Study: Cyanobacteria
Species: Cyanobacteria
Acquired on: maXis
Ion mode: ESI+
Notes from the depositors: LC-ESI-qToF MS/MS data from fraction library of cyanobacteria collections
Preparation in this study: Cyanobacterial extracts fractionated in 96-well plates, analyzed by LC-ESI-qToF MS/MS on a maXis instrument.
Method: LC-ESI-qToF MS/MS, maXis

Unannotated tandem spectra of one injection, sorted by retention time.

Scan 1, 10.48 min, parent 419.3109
111.1173|0.05  123.1148|0.06  125.1300|0.06  127.1499|0.14  141.1685|0.06  149.0237|1.00  150.0241|0.14  158.9682|0.06  167.0340|0.11  203.7876|0.05  205.0834|0.06  245.9812|0.07  273.1193|0.05  273.1456|0.06  275.1637|0.05  287.1668|0.06  293.1732|0.23  294.1849|0.13  295.1910|0.06  319.7289|0.07  334.8624|0.06  384.2018|0.07  384.7086|0.05  394.2514|0.05  406.7476|0.08  417.2871|0.07  417.4319|0.08  419.3134|0.09

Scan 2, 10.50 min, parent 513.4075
94.9602|0.02  135.0513|0.01  217.9302|0.01  226.9504|0.03  239.2389|0.01  243.9461|0.02  249.8226|0.01  303.1343|0.01  305.1749|0.01  308.8927|0.02  315.1556|0.01  379.9247|0.01  381.9350|0.01  387.9435|0.01  391.3530|0.01  413.2608|0.04  414.2689|0.01  430.1104|0.01  442.3017|0.04  443.2590|0.01  443.2986|0.04  444.8563|0.01  468.8467|0.02  470.1060|0.01  478.7747|0.01  480.3043|0.01  482.3168|0.01  510.3479|0.06  510.5718|0.02  510.5866|0.02  511.2996|0.02  511.3410|0.02  511.4310|0.01  511.5689|0.02  511.8208|0.02  513.4119|1.00

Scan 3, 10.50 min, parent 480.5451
242.2784|0.02  413.2643|0.03  414.2663|0.02  439.2815|0.19  440.2841|0.07  441.2961|1.00  442.2998|0.22  443.3017|0.04  480.5490|0.47

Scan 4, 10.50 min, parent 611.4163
44.9826|0.05  125.1324|0.05  133.1020|0.05  200.9457|0.06  228.1708|0.05  243.0875|0.05  243.1806|0.06  245.1115|0.05  257.0548|0.05  257.1186|0.06  302.2411|0.05  303.2764|0.05  315.1980|0.05  327.1190|0.04  328.2609|0.04  333.2951|0.05  337.1388|0.05  337.1754|0.05  338.9645|0.05  347.1244|0.06  353.1639|0.05  355.1881|0.13  357.1917|0.06  404.9120|0.07  426.6507|0.05  456.8644|0.06  520.5920|0.05  526.5340|0.05  540.4326|0.05  565.8674|0.05  592.2793|0.05  608.3943|0.05  608.4611|0.05  609.3997|0.07  609.4479|0.09  611.4232|1.00

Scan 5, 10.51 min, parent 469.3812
105.0359|0.03  117.1394|0.02  200.9482|0.02  221.1203|0.02  303.1655|0.03  309.1472|0.02  317.7326|0.02  327.2234|0.02  377.2206|0.03  427.1495|0.02  427.2305|0.03  427.2812|1.00  428.2841|0.25  429.2891|0.06  430.2912|0.03  446.3055|0.02  466.3225|0.03  466.5332|0.16  467.3342|0.02  467.5394|0.12  469.3863|0.61

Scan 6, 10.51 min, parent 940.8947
142.9369|0.03  232.9114|0.03  300.1793|0.03  307.2599|0.05  319.1317|0.02  352.9022|0.03  385.1813|0.03  427.2704|0.03  470.3261|0.03  486.2536|0.02  511.0110|0.03  520.5951|0.04  520.8326|0.03  521.0098|0.03  521.3848|0.03  521.5823|0.03  522.5950|1.00  523.5997|0.55  524.6069|0.17  524.6635|0.03  524.8276|0.03  533.4147|0.03  538.2281|0.02  553.4396|0.02  566.8809|0.03  629.2523|0.03  667.5041|0.02  726.7457|0.02  770.8309|0.04  805.5218|0.03  823.4904|0.03  903.7664|0.02  909.5584|0.03  937.6507|0.05  938.2540|0.03  938.6494|0.03

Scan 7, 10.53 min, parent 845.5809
315.1554|0.04  427.2817|0.92  428.2860|0.23  429.2848|0.03  439.2802|0.07  440.2842|0.02  441.2973|1.00  442.3009|0.31  443.3016|0.04

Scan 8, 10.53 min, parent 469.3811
137.1291|0.02  149.0934|0.02  156.9950|0.02  158.9684|0.03  169.0177|0.03  183.0314|0.04  184.8828|0.03  198.9704|0.02  200.9514|0.02  220.9873|0.02  236.9987|0.02  242.2941|0.02  249.0402|0.03  265.9587|0.02  280.0828|0.02  297.0949|0.04  340.1124|0.03  368.2160|0.03  394.2125|0.03  404.0117|0.03  419.5087|0.02  427.2811|0.62  428.2837|0.19  429.1001|0.03  429.2838|0.06  430.3335|0.03  442.7522|0.02  466.3143|0.02  466.5329|0.18  466.8184|0.05  467.3061|0.03  467.3607|0.02  467.4964|0.02  467.5392|0.14  467.8138|0.03  469.3855|1.00

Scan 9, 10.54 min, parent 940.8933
441.2907|0.02  442.3015|0.02  522.5963|1.00  523.5998|0.47  524.5999|0.10

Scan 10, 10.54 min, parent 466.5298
127.1484|0.06  149.0254|0.14  157.0175|0.07  187.0755|0.07  195.0991|0.06  196.9713|0.07  202.9564|0.07  216.9239|0.07  219.1246|0.06  249.0182|0.07  270.3087|0.06  289.0723|0.07  295.1806|0.06  315.1523|0.06  337.1719|0.06  342.7488|0.06  375.0635|0.06  419.3042|0.07  421.3162|0.06  426.4003|0.06  426.8894|0.07  427.2809|1.00  428.2829|0.27  429.2830|0.11  438.2458|0.09  446.8020|0.06  447.4062|0.09  448.3933|0.06  463.2696|0.06  463.3098|0.07  464.3073|0.06  466.5326|0.77

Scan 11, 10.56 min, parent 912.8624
427.2805|0.03  441.2958|0.04  494.5649|1.00  495.2977|0.02  495.5681|0.41  496.5695|0.10

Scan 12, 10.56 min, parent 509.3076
108.0822|0.03  142.9428|0.02  187.1490|0.03  230.0354|0.02  243.9385|0.03  256.2516|0.02  256.2962|0.02  263.8696|0.03  265.0929|0.02  269.2954|0.03  273.8009|0.02  285.2282|0.02  291.7717|0.02  298.1729|0.03  306.8943|0.04  314.1039|0.02  315.1603|0.05  316.1587|0.02  333.1754|0.02  384.0108|0.02  407.6678|0.03  413.2735|0.03  439.2782|0.06  440.2833|0.03  441.1374|0.03  441.2970|1.00  441.3562|0.05  442.3016|0.29  443.3015|0.06  473.2353|0.02  482.3226|0.02  506.2542|0.02  506.5351|0.02  507.3306|0.07  507.5580|0.03  509.3143|0.25

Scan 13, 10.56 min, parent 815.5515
65.0225|0.06  158.9709|0.07  184.0720|0.08  223.1223|0.06  226.9503|0.16  252.1557|0.06  290.2170|0.05  291.0719|0.06  306.9227|0.05  350.3911|0.05  352.1851|0.06  360.1994|0.06  394.3192|0.08  395.8657|0.08  397.0663|0.06  409.6751|0.07  413.2676|0.12  427.2824|0.12  441.2928|0.11  445.2932|0.08  470.2962|0.05  498.9113|0.07  540.8817|0.06  584.3785|0.05  603.4657|0.08  611.4373|0.06  613.4440|0.06  648.2578|0.07  678.4276|0.06  703.4026|0.05  747.4754|0.06  811.5689|0.20  812.5760|0.10  813.5337|0.08  813.6500|0.06  815.5582|1.00

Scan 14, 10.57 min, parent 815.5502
151.0755|0.08  226.9524|0.15  276.9580|0.08  284.8104|0.08  352.2787|0.09  360.2526|0.12  379.8578|0.08  393.0206|0.09  393.3027|0.10  395.3022|0.12  398.3604|0.08  413.2664|0.18  414.2823|0.20  415.1969|0.08  427.2821|0.16  428.3029|0.09  442.2909|0.08  475.0686|0.09  481.0859|0.08  523.2204|0.09  545.3555|0.09  593.4673|0.08  604.3954|0.10  609.8919|0.09  613.4467|0.10  666.4926|0.08  680.4511|0.08  689.5287|0.08  749.5052|0.08  810.6876|0.10  811.5743|0.18  812.5925|0.11  813.0804|0.09  813.5830|0.11  813.6593|0.08  815.5605|1.00

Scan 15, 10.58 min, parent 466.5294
149.0247|0.04  151.1660|0.07  157.0226|0.09  167.0317|0.09  187.0131|0.10  194.9686|0.07  235.0211|0.09  239.1082|0.08  243.2834|0.09  263.0398|0.08  273.0312|0.10  277.0938|0.08  286.9821|0.07  293.1774|0.08  309.1127|0.08  326.3493|0.08  392.6537|0.07  427.1571|0.07  427.2806|1.00  428.2843|0.83  428.4198|0.05  429.2778|0.09  456.2825|0.08  463.2932|0.07  464.2929|0.05  466.5336|0.95

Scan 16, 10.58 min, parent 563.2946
109.1005|0.04  142.9382|0.04  158.9643|0.06  226.9500|0.07  235.9864|0.03  265.2195|0.03  293.0446|0.03  299.3066|0.03  309.1162|0.04  362.9325|0.06  418.8327|0.04  427.2781|0.09  430.9164|0.06  433.1967|0.04  433.2424|0.05  434.2022|0.04  434.2489|0.04  435.2544|0.06  437.2469|0.05  441.3175|0.03  447.2169|0.08  461.2324|0.07  489.2780|0.03  505.2836|0.03  517.2613|0.05  518.3070|0.03  520.4475|0.03  534.2609|0.05  535.2643|0.10  535.3019|0.13  536.2765|0.12  537.2740|0.05  540.2432|0.03  560.3756|0.06  561.4075|0.03  563.3000|1.00

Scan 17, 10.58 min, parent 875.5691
132.1031|0.02  148.0941|0.02  164.9269|0.02  182.9050|0.03  226.9511|0.05  241.1187|0.02  301.1290|0.03  327.9947|0.02  332.1921|0.02  338.1830|0.02  399.1869|0.02  431.2765|0.02  441.2981|0.04  442.2927|0.03  443.2989|0.03  453.2939|0.06  453.3416|0.03  455.2855|0.03  455.3232|0.02  457.2707|1.00  458.2742|0.29  459.2698|0.19  459.3822|0.02  460.2750|0.03  470.3311|0.02  490.5113|0.02  491.3018|0.03  639.4222|0.02  649.4445|0.02  650.3018|0.02  689.0533|0.02  808.5927|0.03

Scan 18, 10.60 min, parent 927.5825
315.1614|0.02  439.2814|0.03  441.2972|1.00  441.4252|0.02  442.3002|0.37  443.3038|0.07  508.5801|0.16  509.2853|0.21  509.5789|0.08  510.2822|0.07  510.5732|0.03  511.2918|0.03  522.5999|0.08  523.5998|0.05  792.4827|0.02  845.5773|0.03  859.6000|0.05  860.6101|0.02  923.0093|0.05  923.6412|0.03  924.0121|0.05  925.5988|0.02

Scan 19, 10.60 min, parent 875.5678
166.0867|0.02  197.0777|0.02  252.8758|0.02  285.1311|0.03  369.2253|0.03  441.2969|0.05  442.3013|0.02  453.3010|0.03  454.2947|0.03  455.3103|0.05  457.2710|1.00  458.2755|0.32  459.2728|0.16  460.3357|0.02  497.3087|0.02  563.3577|0.04  873.6501|0.02

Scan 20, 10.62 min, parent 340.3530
88.0741|0.04  100.0750|0.04  111.1176|0.04  113.1320|0.05  128.1107|0.03  142.1234|0.03  149.1373|0.03  156.1337|0.04  172.1680|0.03  191.1779|0.04  193.2000|0.03  198.1883|0.04  215.1750|0.03  240.2636|0.04  256.2614|0.03  265.2617|0.03  270.8851|0.03  281.2933|0.03  302.8889|0.03  303.3046|0.02  321.3293|0.07  322.3224|0.05  334.8123|0.03  338.3390|0.25  340.3579|1.00

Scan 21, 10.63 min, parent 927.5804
441.2977|1.00  442.2996|0.24  443.3015|0.07  508.5784|0.12  509.2822|0.14  509.5799|0.02  510.2860|0.03  523.6014|0.03  859.6010|0.05  860.6096|0.02

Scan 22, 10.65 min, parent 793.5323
48.9712|0.09  142.9502|0.09  173.1512|0.08  184.8858|0.08  227.9610|0.09  262.2079|0.14  291.1912|0.10  291.2150|0.10  308.8820|0.08  309.1864|0.08  317.2050|0.09  333.0561|0.10  352.2977|0.10  365.2747|0.09  371.1577|0.21  373.2127|0.09  376.3215|0.08  377.1867|0.13  378.8969|0.08  379.9201|0.13  441.2948|0.16  447.3497|0.08  497.3000|0.17  543.4310|0.09  585.3997|0.08  607.4524|0.13  661.3913|0.09  692.8932|0.10  711.4486|0.09  722.5369|0.11  724.5405|0.14  763.0294|0.09  789.4607|0.11  790.5489|0.08  791.5388|0.11  793.5428|1.00

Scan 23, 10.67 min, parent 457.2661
175.0128|0.09  224.1197|0.07  237.1065|0.07  245.1215|0.09  254.8715|0.07  302.1485|0.08  331.0945|0.06  350.1256|0.08  385.7372|0.11  414.2561|0.06  414.2885|0.09  441.3012|0.20  442.2947|0.06  454.2281|0.08  454.3185|0.09  455.3328|0.07  457.2723|1.00

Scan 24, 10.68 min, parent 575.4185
156.9904|0.04  157.0764|0.03  158.9627|0.04  306.8954|0.03  308.3159|0.03  315.1571|0.08  361.1185|0.04  361.3908|0.04  362.6895|0.06  439.3638|0.05  441.2191|0.04  441.2962|1.00  442.2962|0.35  443.3008|0.04  459.2719|0.03  482.3153|0.05  483.3316|0.03  536.5828|0.03  573.3949|0.10  573.4539|0.04  575.4247|0.22

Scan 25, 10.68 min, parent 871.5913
315.1529|0.03  315.1800|0.04  329.1674|0.02  420.3210|0.03  441.2976|0.14  442.2990|0.08  443.3029|0.02  453.2982|0.19  454.2965|0.08  455.3192|0.06  456.8355|0.02  457.2713|1.00  458.2745|0.24  459.2712|0.05  868.6145|0.03  869.5271|0.03

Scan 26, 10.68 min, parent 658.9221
107.9625|0.06  155.0417|0.06  171.0082|0.06  211.0358|0.07  222.0066|0.06  239.0219|0.07  243.9345|0.08  249.0397|0.15  252.8772|0.06  261.0406|0.07  265.0343|0.09  265.0564|0.06  277.0400|0.06  289.0719|0.17  290.0743|0.07  290.2515|0.06  290.8960|0.06  291.0701|0.17  293.0628|0.06  305.0996|0.13  307.0970|0.16  313.1496|0.06  333.0984|0.09  364.1690|0.07  393.2190|0.07  405.1387|0.07  441.2983|0.10  442.2918|0.09  447.2784|0.12  467.7804|0.07  593.3517|0.11  597.2683|0.14  598.2730|0.07  599.2697|0.08  656.4261|1.00  656.9308|0.76

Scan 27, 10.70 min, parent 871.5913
315.1584|0.02  441.2975|0.16  442.2950|0.06  453.2977|0.22  454.3008|0.05  455.2532|0.02  455.3121|0.05  456.3139|0.03  456.8371|0.02  457.2711|1.00  458.2761|0.23  459.2727|0.02  747.4575|0.02

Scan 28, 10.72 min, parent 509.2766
256.2622|0.03  256.2972|0.03  305.0512|0.03  315.1606|0.02  336.7991|0.02  337.7435|0.03  360.2688|0.02  368.2672|0.02  390.3674|0.03  407.0830|0.03  430.9630|0.03  436.3583|0.02  441.2968|1.00  442.3008|0.44  443.3018|0.11  444.3130|0.02  445.9461|0.03  489.5657|0.02  507.2060|0.02  507.3264|0.05  507.5692|0.02

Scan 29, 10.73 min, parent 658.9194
163.0748|0.06  169.0495|0.06  206.9541|0.07  247.0246|0.12  249.0445|0.09  265.0386|0.06  267.0476|0.06  279.0529|0.06  289.0715|0.15  292.0721|0.08  305.1054|0.24  306.1121|0.08  307.0992|0.18  326.9784|0.07  333.1031|0.08  339.0176|0.09  394.7121|0.07  403.2157|0.08  419.3188|0.06  441.2912|0.09  447.7695|0.07  449.2659|0.06  450.2638|0.10  450.7833|0.06  456.2858|0.17  457.2774|0.08  459.2056|0.07  469.7804|0.06  594.3664|0.07  597.2610|0.08  599.2802|0.08  600.2864|0.08  656.4279|0.76  656.5596|0.08  656.9304|1.00  657.3713|0.10

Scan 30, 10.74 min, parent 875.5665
441.2953|0.17  442.3007|0.05  453.2972|0.08  454.2990|0.05  455.3110|0.09  456.3154|0.04  457.2721|1.00  458.2751|0.28  459.2735|0.10  460.2739|0.02

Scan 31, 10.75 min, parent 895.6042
147.0769|0.08  149.0236|0.08  151.9627|0.07  158.9593|0.07  191.0712|0.09  200.8451|0.09  278.0728|0.08  333.1623|0.07  335.2686|0.07  352.9937|0.07  405.9798|0.07  406.9627|0.07  441.2971|1.00  441.4152|0.07  442.3010|0.30  443.2943|0.07  444.2963|0.08  469.2501|0.07  475.3131|0.07  477.3092|0.43  478.3125|0.13  479.2792|0.07  479.3651|0.12  480.4854|0.08  480.5467|0.64  481.5464|0.16  482.5367|0.09  492.4054|0.07  494.5692|0.12  495.5589|0.10  522.5851|0.07  815.5621|0.11  824.5912|0.08  827.7026|0.09  891.5534|0.14  892.5323|0.11

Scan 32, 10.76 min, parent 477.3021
228.2591|0.07  295.1443|0.06  337.1608|0.09  338.1446|0.07  436.4291|0.07  438.2827|0.07  438.7769|0.07  439.2784|0.11  440.3789|0.09  441.2981|1.00  442.2978|0.06  453.1737|0.06  475.2779|0.05

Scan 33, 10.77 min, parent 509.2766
441.2974|1.00  442.3006|0.30  443.3023|0.03

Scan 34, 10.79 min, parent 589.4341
127.0336|0.02  142.9387|0.04  156.0757|0.04  171.0658|0.02  172.1398|0.02  173.0783|0.02  186.0813|0.02  188.0686|0.02  199.0968|0.05  211.1288|0.02  215.0948|0.02  220.1017|0.02  221.1243|0.02  286.2857|0.02  295.1580|0.02  334.2419|0.02  335.2067|0.02  337.2025|0.02  376.2878|0.02  377.1940|0.02  392.2136|0.03  441.2934|0.05  463.3077|0.04  464.2944|0.02  470.4751|0.02  475.4910|0.03  523.7867|0.02  545.2802|0.03  570.3143|0.02  572.4262|0.02  583.3904|0.02  587.3956|0.04  587.4061|0.03  587.5440|0.04  587.6146|0.02  589.4427|1.00

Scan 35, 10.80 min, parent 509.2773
441.2972|1.00  441.9849|0.02  442.2999|0.34  443.3011|0.06

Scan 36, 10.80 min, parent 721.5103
111.1179|0.05  159.0745|0.06  175.0763|0.06  192.1454|0.05  215.1378|0.06  237.1376|0.06  243.1228|0.05  301.1734|0.15  301.2125|0.05  302.1353|0.05  302.2149|0.06  305.1719|0.08  306.1660|0.08  306.2237|0.05  347.1589|0.05  350.2585|0.05  357.2837|0.05  362.0576|0.04  375.1962|0.05  393.2231|0.05  442.3077|0.05  557.2125|0.05  562.2405|0.06  597.4316|0.04  621.3981|0.04  634.6830|0.05  636.4439|0.05  677.4667|0.05  701.5280|0.05  709.1753|0.04  718.5358|0.05  718.8141|0.13  719.3383|0.07  719.4850|0.14  719.8098|0.06  721.5209|1.00

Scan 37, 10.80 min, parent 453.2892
175.0151|0.64  236.9722|0.54  253.1214|0.61  278.7834|0.50  315.1612|1.00  316.2426|0.79  385.3004|0.53  413.2734|0.63  413.3462|0.59  424.4607|0.63  433.7228|0.69

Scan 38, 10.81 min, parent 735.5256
184.8892|0.14  199.0022|0.09  205.2116|0.07  226.9502|0.08  251.1277|0.09  305.1833|0.09  315.1712|0.10  319.1901|0.09  319.2442|0.10  320.8762|0.12  321.1306|0.10  407.1433|0.08  419.3230|0.10  430.9300|0.08  438.2893|0.09  450.2892|0.08  451.3370|0.10  506.5251|0.08  511.1575|0.08  520.5627|0.11  521.3485|0.09  600.4852|0.09  635.0942|0.08  638.4385|0.09  651.4818|0.10  686.5037|0.07  691.4763|0.08  707.5917|0.08  722.1002|0.11  731.5087|0.10  732.5544|0.08  732.6514|0.09  732.9854|0.09  733.5465|0.29  733.8406|0.11  735.5345|1.00

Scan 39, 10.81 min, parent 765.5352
140.0744|0.06  182.9298|0.08  185.0216|0.11  193.0264|0.08  212.0000|0.07  226.9501|0.14  263.1988|0.07  282.1325|0.08  325.2266|0.06  347.1965|0.08  348.2763|0.09  349.2016|0.07  350.2771|0.07  352.9077|0.09  354.8954|0.09  356.2200|0.11  394.4038|0.06  419.3230|0.09  426.2624|0.08  430.9424|0.07  435.2160|0.07  441.2954|0.11  442.3019|0.06  485.2780|0.07  498.8824|0.07  499.4336|0.09  508.5963|0.06  525.3034|0.07  560.4160|0.07  561.2407|0.08  591.4786|0.08  757.0516|0.07  762.5807|0.07  763.3997|0.09  763.5189|0.18  765.5439|1.00

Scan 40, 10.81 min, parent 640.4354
129.1018|0.07  173.1595|0.07  176.0440|0.08  223.0876|0.07  223.1292|0.08  226.9550|0.15  237.2234|0.08  251.2065|0.07  259.1180|0.08  283.2735|0.11  291.2701|0.07  315.1818|0.07  353.1768|0.08  385.3043|0.07  387.2598|0.08  398.2346|0.07  413.2896|0.07  441.2976|0.09  442.2976|0.06  572.6024|0.11  575.4773|0.08  591.4495|0.07  606.3951|0.09  618.4848|0.09  629.4601|0.08  636.4640|0.07  637.4550|0.13  637.5419|0.08  637.9738|0.10  638.4661|0.14  640.4446|1.00
